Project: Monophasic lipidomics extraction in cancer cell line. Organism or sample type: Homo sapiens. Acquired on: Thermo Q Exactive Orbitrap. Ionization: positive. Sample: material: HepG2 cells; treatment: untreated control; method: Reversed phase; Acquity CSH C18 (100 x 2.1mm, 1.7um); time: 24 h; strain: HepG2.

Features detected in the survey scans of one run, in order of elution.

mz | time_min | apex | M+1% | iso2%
549.9117 | 0.69 | 8.0e5 | - | -
525.2896 | 0.69 | 7.1e5 | - | -
569.3158 | 0.69 | 6.8e5 | - | -
248.9994 | 0.69 | 5.4e5 | - | -
298.0975 | 0.69 | 4.6e5 | - | -
405.0241 | 0.69 | 3.9e5 | - | -
248.1976 | 0.69 | 3.9e5 | - | -
333.2504 | 0.69 | 3.7e5 | - | -
432.2816 | 0.69 | 2.7e5 | - | -
352.8983 | 0.71 | 4.9e6 | - | -
260.0276 | 0.71 | 3.9e6 | - | -
410.8573 | 0.71 | 3.8e6 | - | -
420.8861 | 0.71 | 3.7e6 | - | -
342.8696 | 0.71 | 3.5e6 | - | -
265.1123 | 0.71 | 2.7e6 | 13 | -
284.9107 | 0.71 | 2.6e6 | - | -
426.8314 | 0.71 | 2.5e6 | - | -
488.8738 | 0.71 | 2.4e6 | - | -
344.8666 | 0.71 | 2.2e6 | - | -
412.8542 | 0.71 | 2.1e6 | - | -
358.8435 | 0.71 | 2.0e6 | - | -
338.0514 | 0.71 | 1.9e6 | - | -
418.7995 | 0.71 | 1.8e6 | - | -
287.9395 | 0.71 | 1.8e6 | - | -
409.1846 | 0.71 | 1.7e6 | - | -
416.8025 | 0.71 | 1.7e6 | - | -
428.8283 | 0.71 | 1.6e6 | - | -
354.8952 | 0.71 | 1.5e6 | - | -
554.7752 | 0.71 | 1.4e6 | - | -
360.8407 | 0.71 | 1.4e6 | - | -
453.2109 | 0.71 | 1.3e6 | - | -
496.8165 | 0.71 | 1.3e6 | - | -
548.8299 | 0.71 | 1.3e6 | - | -
606.7879 | 0.71 | 1.3e6 | - | -
614.8190 | 0.71 | 1.3e6 | - | -
596.7588 | 0.71 | 1.2e6 | - | -
497.2375 | 0.71 | 1.1e6 | - | -
369.2509 | 0.71 | 1.0e6 | - | -
276.8790 | 0.71 | 1.0e6 | - | -
339.9531 | 0.71 | 9.7e5 | - | -
